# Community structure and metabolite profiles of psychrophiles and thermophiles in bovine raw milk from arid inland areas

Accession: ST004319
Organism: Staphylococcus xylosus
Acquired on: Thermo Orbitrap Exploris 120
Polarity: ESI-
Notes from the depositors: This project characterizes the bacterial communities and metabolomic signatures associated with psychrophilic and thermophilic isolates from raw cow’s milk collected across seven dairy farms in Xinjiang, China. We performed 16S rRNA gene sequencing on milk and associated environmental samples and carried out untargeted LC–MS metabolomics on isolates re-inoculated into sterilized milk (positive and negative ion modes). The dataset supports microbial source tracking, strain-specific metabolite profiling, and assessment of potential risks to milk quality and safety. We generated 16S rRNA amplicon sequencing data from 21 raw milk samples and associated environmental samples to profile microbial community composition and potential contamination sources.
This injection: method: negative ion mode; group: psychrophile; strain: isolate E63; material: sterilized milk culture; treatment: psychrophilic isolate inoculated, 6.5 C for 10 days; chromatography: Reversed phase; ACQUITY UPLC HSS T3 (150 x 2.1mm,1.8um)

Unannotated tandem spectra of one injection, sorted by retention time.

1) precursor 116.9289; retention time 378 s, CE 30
**vs over 50%** 116.929
**w up to 4%** 99.926

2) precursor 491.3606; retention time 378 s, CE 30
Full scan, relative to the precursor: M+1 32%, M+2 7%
**vs over 50%** 433.264
**m 4 to 15%** 434.265
**w up to 4%** 361.042

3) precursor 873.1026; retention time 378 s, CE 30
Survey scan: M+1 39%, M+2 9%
**vs over 50%** 100.934
**s 15 to 50%** 144.924 168.043 527.105 627.142
**m 4 to 15%** 116.929 118.156 195.929 273.102 277.712 281.250 447.088 507.100 607.127 647.144 812.676 836.465

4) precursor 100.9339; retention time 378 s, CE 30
**vs over 50%** 100.934
**w up to 4%** 73.030

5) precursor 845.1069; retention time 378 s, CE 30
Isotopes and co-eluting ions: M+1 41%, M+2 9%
**vs over 50%** 116.929 785.656
**s 15 to 50%** 168.044
**m 4 to 15%** 99.926 279.233 339.325 784.638
**w up to 4%** 90.995 117.929 134.896 175.195 281.251

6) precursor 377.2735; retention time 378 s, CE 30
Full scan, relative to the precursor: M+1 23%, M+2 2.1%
**vs over 50%** 66.227 67.204 69.943 73.556 85.182 87.939 120.960

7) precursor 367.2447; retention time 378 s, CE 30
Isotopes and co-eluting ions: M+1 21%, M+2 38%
**vs over 50%** 79.850

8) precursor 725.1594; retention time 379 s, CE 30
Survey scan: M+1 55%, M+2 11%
**vs over 50%** 279.234 281.249
**s 15 to 50%** 116.928 221.979 295.369 309.284 375.042 442.458 512.825 572.626 680.624 702.165 705.414
**m 4 to 15%** 150.163

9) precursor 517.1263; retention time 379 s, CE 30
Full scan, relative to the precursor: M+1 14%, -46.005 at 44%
**vs over 50%** 347.012 349.010 383.124 470.210
**s 15 to 50%** 62.915 80.111 194.856

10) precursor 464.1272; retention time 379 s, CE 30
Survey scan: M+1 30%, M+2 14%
**vs over 50%** 61.989
**m 4 to 15%** 405.233 406.234

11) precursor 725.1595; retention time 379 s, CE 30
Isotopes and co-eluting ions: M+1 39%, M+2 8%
**vs over 50%** 279.234 281.250
**s 15 to 50%** 103.040 353.043 375.048 429.375 440.081 459.082 519.104 529.912 539.113 540.119 680.624 696.744

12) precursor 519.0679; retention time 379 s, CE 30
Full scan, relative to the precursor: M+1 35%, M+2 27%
**vs over 50%** 56.013 341.076 383.120
**s 15 to 50%** 479.456

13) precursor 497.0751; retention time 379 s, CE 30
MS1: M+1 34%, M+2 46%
**vs over 50%** 461.098
**s 15 to 50%** 462.099
**m 4 to 15%** 313.050 351.374

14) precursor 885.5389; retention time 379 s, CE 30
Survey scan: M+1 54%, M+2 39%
**vs over 50%** 720.505 849.563
**s 15 to 50%** 511.362 721.508 850.568
**m 4 to 15%** 567.425 581.439 640.420
**w up to 4%** 525.377 654.435 732.504

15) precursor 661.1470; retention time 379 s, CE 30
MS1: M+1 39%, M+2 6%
**vs over 50%** 511.167
**s 15 to 50%** 176.139 227.204 241.218 255.234 512.172 529.183 601.976 602.135

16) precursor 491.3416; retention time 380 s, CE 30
**vs over 50%** 433.264
**m 4 to 15%** 434.266

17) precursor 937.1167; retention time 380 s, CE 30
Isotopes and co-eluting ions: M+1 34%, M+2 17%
**vs over 50%** 100.934
**s 15 to 50%** 144.924
**m 4 to 15%** 134.027 206.213 233.784 531.099 551.105 591.119 651.144 671.144 691.151

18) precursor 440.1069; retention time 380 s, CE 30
**vs over 50%** 115.970 174.984 255.108 269.036 270.036 375.888 387.030

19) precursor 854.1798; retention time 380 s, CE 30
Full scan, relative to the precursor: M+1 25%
**vs over 50%** 303.234
**s 15 to 50%** 283.265
**m 4 to 15%** 116.929 134.895 168.044 196.895 224.069 255.236 259.244 281.251 331.263 508.346 793.631
**w up to 4%** 100.019 103.961 279.233 305.247 408.769 483.783 512.099 521.493 680.518

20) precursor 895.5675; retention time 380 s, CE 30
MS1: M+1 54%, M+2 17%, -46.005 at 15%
**vs over 50%** 720.505 849.562
**s 15 to 50%** 511.360 721.509 850.570
**m 4 to 15%** 525.377 567.425 581.441 640.420
**w up to 4%** 163.092 341.255 355.274 494.339 567.799 623.393 629.102 654.432 706.478 732.505

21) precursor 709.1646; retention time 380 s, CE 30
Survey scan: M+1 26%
**vs over 50%** 423.084 443.089 463.096 483.104 523.115
**s 15 to 50%** 363.063 383.069 388.968 403.076 406.344 424.357 503.112 543.120 663.507
**m 4 to 15%** 274.881 343.057 389.968 390.966 464.100 523.208 541.249 583.300

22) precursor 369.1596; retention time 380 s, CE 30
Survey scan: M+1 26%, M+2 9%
**vs over 50%** 127.908 130.836 168.990 212.018 252.317 297.816 323.333 354.658

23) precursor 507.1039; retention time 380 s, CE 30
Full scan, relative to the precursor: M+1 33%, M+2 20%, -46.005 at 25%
**vs over 50%** 461.099
**s 15 to 50%** 462.099
**m 4 to 15%** 329.002
**w up to 4%** 89.884 347.012 412.681 476.506

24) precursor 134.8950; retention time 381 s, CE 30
**vs over 50%** 134.895
**w up to 4%** 134.048 134.868 134.916 134.922 134.939

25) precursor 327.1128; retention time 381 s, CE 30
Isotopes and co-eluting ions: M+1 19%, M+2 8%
**vs over 50%** 281.285
**s 15 to 50%** 50.044 61.983

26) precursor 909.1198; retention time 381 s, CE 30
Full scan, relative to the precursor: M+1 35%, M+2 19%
**vs over 50%** 116.929
**m 4 to 15%** 99.926
**w up to 4%** 100.933 117.929 220.027 698.206

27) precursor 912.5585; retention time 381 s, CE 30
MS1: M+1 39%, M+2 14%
**vs over 50%** 720.498 849.562
**s 15 to 50%** 208.896 237.213 297.184 538.329

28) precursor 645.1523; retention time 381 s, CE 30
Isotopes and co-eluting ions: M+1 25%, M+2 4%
**vs over 50%** 399.083 419.088 439.096 479.109 512.172 627.522
**s 15 to 50%** 255.234 319.057 339.064 359.070 379.077 459.103 511.170 513.169
**m 4 to 15%** 93.999 116.930 152.996 238.241 299.051 335.905 533.178

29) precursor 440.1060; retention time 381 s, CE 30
**vs over 50%** 269.035
**s 15 to 50%** 55.934 296.723

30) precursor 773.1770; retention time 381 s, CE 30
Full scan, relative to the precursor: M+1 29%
**vs over 50%** 281.249
**s 15 to 50%** 116.929 283.265 407.070 427.075 447.083 467.089 487.096 507.101 527.108 547.117 567.121 587.128
**m 4 to 15%** 168.043 196.895 282.253 284.269 309.282 367.057 387.063 568.127 640.999

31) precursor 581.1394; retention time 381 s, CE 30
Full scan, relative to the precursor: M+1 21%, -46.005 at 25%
**vs over 50%** 61.824 63.723 76.440 77.481 100.796 110.196 116.929 287.054

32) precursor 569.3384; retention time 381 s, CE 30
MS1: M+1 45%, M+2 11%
**vs over 50%** 391.235
**m 4 to 15%** 392.237 523.340

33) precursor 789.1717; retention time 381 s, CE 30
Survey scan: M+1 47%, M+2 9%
**vs over 50%** 116.929 281.250 283.263 583.118
**s 15 to 50%** 103.041 152.997 190.216 207.140 226.154 255.233 278.953 340.083 357.035 380.038 399.046 431.195 441.133 504.096 524.097 584.115 604.132

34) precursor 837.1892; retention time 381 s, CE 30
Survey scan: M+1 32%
**vs over 50%** 451.075 471.082 491.089 511.096 531.103 551.109 611.127 631.135
**s 15 to 50%** 411.062 431.069 571.114 591.121 651.143
**m 4 to 15%** 283.263 391.057 452.081 492.091 512.101 532.110 552.112 612.132 632.133

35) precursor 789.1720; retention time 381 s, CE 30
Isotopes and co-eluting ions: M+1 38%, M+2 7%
**vs over 50%** 116.929 255.235 281.251 283.264 563.106 583.120
**s 15 to 50%** 103.040 103.108 152.996 379.035 399.044 419.049 431.193 484.090 503.092 509.080

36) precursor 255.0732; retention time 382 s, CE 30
**vs over 50%** 101.875 172.905

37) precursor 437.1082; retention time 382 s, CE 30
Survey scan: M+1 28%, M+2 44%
**vs over 50%** 269.035
**s 15 to 50%** 152.997
**m 4 to 15%** 269.072 270.035 391.237 401.133
**w up to 4%** 65.912 71.020 78.959 81.879 151.093 419.262

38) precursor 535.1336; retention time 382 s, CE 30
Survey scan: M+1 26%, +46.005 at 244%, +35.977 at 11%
**vs over 50%** 63.834 90.312 171.240 286.213 535.135

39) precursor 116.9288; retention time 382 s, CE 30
**vs over 50%** 116.929
**w up to 4%** 99.926

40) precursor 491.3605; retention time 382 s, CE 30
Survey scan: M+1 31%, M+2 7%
**vs over 50%** 433.265
**m 4 to 15%** 434.265 491.362
**w up to 4%** 175.117

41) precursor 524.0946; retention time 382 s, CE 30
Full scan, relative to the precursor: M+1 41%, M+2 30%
**vs over 50%** 61.989 391.235
**s 15 to 50%** 392.238
**m 4 to 15%** 505.326
**w up to 4%** 101.009 109.919 150.947 192.170 281.849 391.969 469.215

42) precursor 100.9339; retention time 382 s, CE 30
**vs over 50%** 100.934
**w up to 4%** 73.030

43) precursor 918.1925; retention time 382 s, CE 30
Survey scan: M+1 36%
**vs over 50%** 116.929
**s 15 to 50%** 264.924 438.011 482.481
**m 4 to 15%** 143.097

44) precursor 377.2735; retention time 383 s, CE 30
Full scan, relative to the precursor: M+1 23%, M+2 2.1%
**vs over 50%** 50.207 57.844 60.586 141.405 154.386 158.615 222.823

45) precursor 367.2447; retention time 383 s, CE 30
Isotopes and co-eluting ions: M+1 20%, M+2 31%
**vs over 50%** 57.119 65.196 109.487 122.829 170.869 188.412 248.077

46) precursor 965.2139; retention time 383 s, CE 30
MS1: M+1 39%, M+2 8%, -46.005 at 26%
**vs over 50%** 519.082 539.088 559.096 579.101 599.113 619.118 639.123 659.129 719.147
**s 15 to 50%** 114.036 143.831 329.698 439.054 459.062 479.065 499.071 679.136 699.137 739.155

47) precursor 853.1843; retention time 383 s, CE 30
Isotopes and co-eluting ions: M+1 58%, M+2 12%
**vs over 50%** 103.041 507.085 527.094 547.099 627.120 647.128
**s 15 to 50%** 102.077 134.894 303.234 403.036 421.048 423.044 443.054 483.069 487.075 567.104 587.117 607.118 688.235 825.175

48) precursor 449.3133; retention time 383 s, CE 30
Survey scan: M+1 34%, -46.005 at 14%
**vs over 50%** 271.033
**s 15 to 50%** 269.035 270.037
**m 4 to 15%** 75.019 414.196

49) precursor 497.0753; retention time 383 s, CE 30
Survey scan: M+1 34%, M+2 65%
**vs over 50%** 461.099
**s 15 to 50%** 96.960 274.883 462.098
**m 4 to 15%** 323.192

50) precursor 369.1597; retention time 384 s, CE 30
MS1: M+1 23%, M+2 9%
**vs over 50%** 152.522 217.786 275.511 323.332
**s 15 to 50%** 213.705

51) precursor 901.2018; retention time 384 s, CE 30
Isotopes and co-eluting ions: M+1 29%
**vs over 50%** 475.077 495.082 515.089 535.096 555.102 575.109 595.116 655.134 675.139
**s 15 to 50%** 435.063 455.070 615.120 635.129 695.145
**m 4 to 15%** 116.929 415.056 516.094 555.205 556.107 596.123 656.145 676.146

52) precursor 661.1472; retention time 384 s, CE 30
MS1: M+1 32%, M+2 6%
**vs over 50%** 511.172
**s 15 to 50%** 241.219 255.233 351.045 415.085 529.180
**m 4 to 15%** 145.185 165.873 261.861 343.920 356.225 588.654 625.270

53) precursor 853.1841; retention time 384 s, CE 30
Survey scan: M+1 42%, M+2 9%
**vs over 50%** 303.232
**s 15 to 50%** 103.040 134.895 283.265 381.036 401.038 421.049 423.048 443.047 463.057 507.085 527.091 528.092 547.098 548.100 567.104 607.119 608.125 627.125 628.130 647.123
**m 4 to 15%** 444.053

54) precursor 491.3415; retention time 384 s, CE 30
**vs over 50%** 433.264
**m 4 to 15%** 434.266

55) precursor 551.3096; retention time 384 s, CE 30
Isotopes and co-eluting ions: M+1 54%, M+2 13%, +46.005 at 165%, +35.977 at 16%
**vs over 50%** 551.310
**m 4 to 15%** 493.233
**w up to 4%** 172.047 232.852 352.825 494.232 511.245 527.856

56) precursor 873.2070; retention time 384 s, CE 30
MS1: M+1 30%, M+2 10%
**vs over 50%** 100.934 812.676
**s 15 to 50%** 168.044 281.248 356.658 367.355 567.117 647.149 705.510 813.670

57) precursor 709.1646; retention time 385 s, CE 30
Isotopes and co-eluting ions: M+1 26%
**vs over 50%** 424.356 663.509
**s 15 to 50%** 403.077 406.346 423.085 443.090 463.096 483.103 523.114
**m 4 to 15%** 130.088 243.173 274.883 323.272 343.056 363.064 383.069 388.969 425.283 503.110 541.254 543.124 583.303

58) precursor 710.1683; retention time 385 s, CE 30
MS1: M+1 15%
**vs over 50%** 424.356
**s 15 to 50%** 406.345 425.360 663.508 664.513
**m 4 to 15%** 116.929 130.088 140.072 186.125 243.172 323.271 383.070 388.969 407.348 425.277 443.089 444.093 463.096 464.101 523.121 541.252 589.502

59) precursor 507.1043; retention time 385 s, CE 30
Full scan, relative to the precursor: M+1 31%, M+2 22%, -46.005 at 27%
**vs over 50%** 461.099
**m 4 to 15%** 329.002 347.014 462.100
**w up to 4%** 325.203

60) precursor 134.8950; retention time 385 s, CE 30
**vs over 50%** 134.895
**w up to 4%** 134.868 134.917 134.922 134.939

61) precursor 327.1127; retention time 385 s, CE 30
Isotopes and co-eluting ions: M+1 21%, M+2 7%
**vs over 50%** 160.939 281.285 309.244

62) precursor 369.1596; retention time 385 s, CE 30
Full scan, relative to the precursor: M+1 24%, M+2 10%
**vs over 50%** 223.028 323.155 323.332

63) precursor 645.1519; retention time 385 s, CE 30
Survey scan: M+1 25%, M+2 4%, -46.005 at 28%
**vs over 50%** 399.083 419.090 512.173 627.521
**s 15 to 50%** 255.234 339.064 359.069 379.075 439.097 459.105 479.109 511.169 513.168
**m 4 to 15%** 74.086 91.071 101.067 116.929 152.997 241.220 299.051 319.055
